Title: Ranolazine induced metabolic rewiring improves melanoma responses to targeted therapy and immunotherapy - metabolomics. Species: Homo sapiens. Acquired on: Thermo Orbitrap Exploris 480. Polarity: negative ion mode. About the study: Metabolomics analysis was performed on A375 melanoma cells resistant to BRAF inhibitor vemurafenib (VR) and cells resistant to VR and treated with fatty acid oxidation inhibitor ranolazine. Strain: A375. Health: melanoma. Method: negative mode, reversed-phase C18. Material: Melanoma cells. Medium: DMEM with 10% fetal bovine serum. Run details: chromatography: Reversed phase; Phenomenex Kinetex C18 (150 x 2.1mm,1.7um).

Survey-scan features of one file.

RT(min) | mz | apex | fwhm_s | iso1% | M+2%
0.76 | 730.954 | 1.2e5 | 4 | - | -
0.76 | 690.950 | 1.1e5 | 3 | - | -
0.76 | 669.985 | 1.0e5 | 2 | - | -
0.76 | 650.491 | 1.0e5 | 3 | - | -
0.76 | 303.005 | 9.3e4 | 2 | - | -
0.76 | 729.957 | 7.9e4 | 2 | - | -
0.77 | 143.021 | 6.4e5 | 9 | - | -
0.77 | 591.025 | 5.8e5 | 6 | - | -
0.77 | 709.979 | 3.3e5 | 4 | - | -
0.77 | 695.963 | 2.1e5 | 3 | - | -
0.77 | 739.979 | 1.9e5 | 4 | 64 | -
0.77 | 794.966 | 1.9e5 | 6 | - | -
0.77 | 803.960 | 1.7e5 | 4 | - | -
0.77 | 876.969 | 1.6e5 | 5 | - | -
0.77 | 859.970 | 1.5e5 | 1 | - | -
0.77 | 722.967 | 1.5e5 | 3 | - | -
0.77 | 731.952 | 1.4e5 | 2 | - | -
0.77 | 609.489 | 1.3e5 | 3 | - | -
0.77 | 546.980 | 1.3e5 | 4 | - | -
0.77 | 657.499 | 1.3e5 | 4 | - | -
0.77 | 73.000 | 8.7e4 | 2 | - | -
0.77 | 844.964 | 4.5e5 | 5 | 21 | -
0.77 | 546.962 | 4.3e5 | 9 | - | -
0.77 | 661.970 | 4.0e5 | 4 | - | -
0.77 | 926.967 | 3.9e5 | 5 | - | -
0.77 | 627.976 | 3.7e5 | 5 | 46 | -
0.77 | 649.989 | 3.6e5 | 5 | - | -
0.77 | 615.994 | 3.1e5 | 5 | - | -
0.77 | 567.986 | 2.8e5 | 3 | - | -
0.77 | 145.963 | 2.6e5 | 44 | - | -
0.77 | 510.980 | 1.8e5 | 6 | - | -
0.77 | 918.980 | 1.7e5 | 5 | - | -
0.77 | 594.961 | 1.6e5 | 4 | - | -
0.77 | 763.967 | 1.5e5 | 4 | - | -
0.77 | 837.956 | 1.4e5 | 4 | - | -
0.77 | 729.976 | 9.1e4 | 2 | - | -
0.78 | 442.993 | 5.8e5 | 5 | - | -
0.78 | 360.990 | 4.5e5 | 7 | - | -
0.78 | 586.974 | 3.9e5 | 3 | 41 | -
0.78 | 524.996 | 3.7e5 | 6 | - | -
0.78 | 702.970 | 3.6e5 | 3 | - | -
0.78 | 682.974 | 3.6e5 | 6 | 64 | -
0.78 | 778.992 | 3.6e5 | 5 | 53 | -
0.78 | 668.977 | 3.3e5 | 4 | - | -
0.78 | 630.959 | 3.2e5 | 5 | - | -
0.78 | 764.977 | 3.1e5 | 4 | 54 | -
0.78 | 731.992 | 2.6e5 | 5 | - | -
0.78 | 664.984 | 2.3e5 | 6 | - | -
0.78 | 884.956 | 2.3e5 | 5 | 73 | 43
0.78 | 601.978 | 2.3e5 | 3 | - | -
0.78 | 740.003 | 2.2e5 | 5 | - | -
0.78 | 825.976 | 2.1e5 | 4 | - | -
0.78 | 870.940 | 2.0e5 | 5 | 80 | -
0.78 | 558.961 | 2.0e5 | 4 | - | -
0.78 | 658.975 | 1.8e5 | 5 | - | -
0.78 | 737.964 | 1.7e5 | 4 | - | -
0.78 | 676.964 | 1.7e5 | 4 | - | -
0.78 | 822.006 | 1.6e5 | 5 | - | -
0.78 | 636.970 | 1.6e5 | 2 | - | -
0.78 | 717.964 | 1.6e5 | 2 | - | -
0.78 | 606.998 | 1.5e5 | 5 | - | -
0.78 | 758.967 | 1.4e5 | 2 | - | -
0.78 | 635.962 | 1.4e5 | 3 | - | -
0.78 | 773.973 | 1.3e5 | 4 | - | -
0.78 | 238.994 | 1.2e5 | 6 | - | -
0.78 | 659.954 | 1.2e5 | 3 | - | -
0.78 | 889.994 | 1.2e5 | 5 | - | -
0.78 | 749.948 | 1.1e5 | 4 | - | -
0.78 | 873.985 | 1.1e5 | 1 | - | -
0.78 | 950.928 | 1.1e5 | 4 | - | -
0.78 | 587.476 | 1.0e5 | 4 | - | -
0.78 | 590.968 | 6.0e5 | 5 | 22 | -
0.78 | 912.952 | 3.2e5 | 5 | - | -
0.78 | 712.963 | 2.5e5 | 5 | - | -
0.78 | 628.954 | 2.2e5 | 3 | - | -
0.78 | 784.974 | 2.0e5 | 4 | - | -
0.78 | 791.982 | 1.9e5 | 4 | - | -
0.78 | 545.973 | 1.9e5 | 4 | - | -
0.78 | 818.927 | 1.8e5 | 3 | - | -
0.78 | 789.946 | 1.5e5 | 3 | - | -
0.78 | 952.944 | 1.5e5 | 3 | - | -
0.78 | 621.947 | 1.5e5 | 3 | - | -
0.78 | 234.981 | 1.5e5 | 18 | - | -
0.78 | 797.456 | 1.5e5 | 2 | - | -
0.78 | 580.973 | 1.3e5 | 4 | - | -
0.78 | 741.958 | 1.2e5 | 4 | - | -
0.78 | 657.976 | 1.2e5 | 3 | - | -
0.78 | 936.912 | 1.1e5 | 4 | - | -
0.78 | 801.927 | 1.1e5 | 3 | - | -
0.78 | 577.951 | 1.0e5 | 3 | - | -
0.79 | 830.949 | 3.8e5 | 4 | 35 | -
0.79 | 640.964 | 2.7e5 | 3 | - | -
0.79 | 654.961 | 2.4e5 | 4 | - | -
0.79 | 721.959 | 2.0e5 | 3 | - | -
0.79 | 715.959 | 1.8e5 | 3 | - | -
0.79 | 707.943 | 1.7e5 | 3 | - | -
0.79 | 698.947 | 1.4e5 | 4 | - | -
0.79 | 900.930 | 1.3e5 | 3 | - | -
0.79 | 703.473 | 1.3e5 | 1 | - | -
0.79 | 497.963 | 1.3e5 | 3 | - | -
0.79 | 808.938 | 1.2e5 | 1 | - | -
0.79 | 750.961 | 8.8e4 | 6 | - | -
0.79 | 680.958 | 6.3e5 | 5 | 48 | -
0.79 | 696.989 | 5.9e5 | 5 | - | -
0.79 | 600.971 | 5.0e5 | 6 | - | -
0.79 | 748.945 | 4.0e5 | 5 | - | -
0.79 | 620.966 | 3.8e5 | 3 | 44 | -
0.79 | 628.966 | 3.6e5 | 6 | - | -
0.79 | 673.950 | 2.7e5 | 3 | 58 | -
0.79 | 613.960 | 2.7e5 | 3 | - | -
0.79 | 587.954 | 2.6e5 | 2 | - | -
0.79 | 548.957 | 2.5e5 | 6 | - | -
0.79 | 755.953 | 2.3e5 | 4 | - | -
0.79 | 633.956 | 2.3e5 | 4 | - | -
0.79 | 647.972 | 2.2e5 | 4 | - | -
0.79 | 572.959 | 2.2e5 | 4 | - | -
0.79 | 625.940 | 1.9e5 | 3 | - | -
0.79 | 767.934 | 1.8e5 | 2 | - | -
0.79 | 849.937 | 1.6e5 | 1 | - | -
0.79 | 778.935 | 1.6e5 | 3 | - | -
0.79 | 414.006 | 1.5e5 | 7 | - | -
0.79 | 645.937 | 1.4e5 | 3 | - | -
0.79 | 592.954 | 1.4e5 | 5 | - | -
0.79 | 662.471 | 1.4e5 | 3 | - | -
0.79 | 648.951 | 1.4e5 | 3 | - | -
0.79 | 652.945 | 1.3e5 | 3 | - | -
0.79 | 692.938 | 1.3e5 | 1 | - | -
0.79 | 568.965 | 1.3e5 | 1 | - | -
0.79 | 734.930 | 1.3e5 | 4 | - | -
0.79 | 557.953 | 1.1e5 | 3 | - | -
0.79 | 141.020 | 3.8e5 | 4 | - | -
0.79 | 579.966 | 2.9e5 | 3 | - | -
0.79 | 606.971 | 2.5e5 | 4 | - | -
0.79 | 428.977 | 2.5e5 | 8 | - | -
0.79 | 494.949 | 2.4e5 | 7 | - | -
0.79 | 669.957 | 2.1e5 | 5 | - | -
0.79 | 681.937 | 1.7e5 | 3 | - | -
0.79 | 860.937 | 1.6e5 | 3 | - | -
0.79 | 689.952 | 1.2e5 | 4 | - | -
0.79 | 738.914 | 1.1e5 | 2 | - | -
0.79 | 592.926 | 9.0e4 | 5 | - | -
0.80 | 762.961 | 5.5e5 | 5 | - | -
0.80 | 720.950 | 2.7e5 | 5 | - | -
0.80 | 332.003 | 1.6e5 | 8 | - | -
0.80 | 693.946 | 1.5e5 | 2 | - | -
0.80 | 531.957 | 1.3e5 | 4 | - | -
0.80 | 496.009 | 1.3e5 | 5 | - | -
0.80 | 734.948 | 1.2e5 | 2 | - | -
0.80 | 736.924 | 9.9e4 | 6 | - | -
0.80 | 775.923 | 9.2e4 | 2 | - | -
0.80 | 715.931 | 8.4e4 | 1 | - | -
0.80 | 480.933 | 8.3e4 | 6 | - | -
0.80 | 730.896 | 7.0e4 | 6 | - | -
0.80 | 666.942 | 4.6e5 | 6 | 25 | -
0.80 | 508.964 | 4.2e5 | 6 | - | -
0.80 | 576.952 | 3.3e5 | 7 | - | -
0.80 | 464.959 | 3.2e5 | 11 | - | -
0.80 | 493.994 | 2.9e5 | 6 | - | -
0.80 | 802.953 | 2.4e5 | 4 | - | -
0.80 | 565.969 | 2.3e5 | 3 | - | -
0.80 | 346.974 | 2.1e5 | 8 | - | -
0.80 | 278.987 | 1.9e5 | 9 | - | -
0.80 | 639.956 | 1.8e5 | 4 | - | -
0.80 | 538.964 | 1.8e5 | 6 | - | -
0.80 | 788.938 | 1.6e5 | 5 | - | -
0.80 | 682.917 | 1.6e5 | 2 | - | -
0.80 | 611.943 | 1.5e5 | 4 | - | -
0.80 | 504.971 | 1.5e5 | 4 | - | -
0.80 | 700.955 | 1.3e5 | 2 | - | -
0.80 | 468.946 | 1.3e5 | 8 | - | -
0.80 | 647.943 | 1.2e5 | 2 | - | -
0.80 | 674.929 | 1.1e5 | 5 | - | -
0.80 | 426.022 | 9.0e4 | 3 | - | -
0.80 | 196.983 | 7.5e4 | 6 | - | -
0.81 | 868.925 | 2.2e5 | 3 | - | -
0.81 | 854.909 | 1.8e5 | 4 | - | -
0.81 | 719.925 | 1.5e5 | 3 | - | -
0.81 | 826.915 | 1.5e5 | 2 | - | -
0.81 | 614.928 | 1.3e5 | 4 | - | -
0.81 | 812.899 | 1.2e5 | 3 | - | -
0.81 | 599.934 | 1.2e5 | 2 | - | -
0.81 | 606.941 | 9.8e4 | 4 | - | -
0.81 | 656.911 | 9.6e4 | 3 | - | -
0.81 | 633.928 | 9.0e4 | 3 | - | -
0.81 | 607.949 | 8.9e4 | 4 | - | -
0.81 | 660.933 | 8.9e4 | 3 | - | -
0.81 | 580.468 | 7.1e4 | 2 | - | -
0.81 | 598.955 | 5.8e5 | 5 | 45 | -
0.81 | 584.939 | 4.3e5 | 6 | 16 | -
0.81 | 316.984 | 3.5e5 | 14 | - | -
0.81 | 786.922 | 2.5e5 | 4 | 42 | -
0.81 | 591.947 | 2.1e5 | 5 | - | -
0.81 | 534.941 | 1.8e5 | 6 | - | -
0.81 | 696.932 | 1.6e5 | 4 | - | -
0.81 | 616.945 | 1.5e5 | 6 | - | -
0.81 | 706.935 | 1.5e5 | 4 | - | -
0.81 | 247.985 | 1.4e5 | 9 | - | -
0.81 | 562.936 | 1.3e5 | 4 | - | -
0.81 | 165.028 | 1.3e5 | 2 | - | -
0.81 | 654.921 | 1.2e5 | 3 | - | -
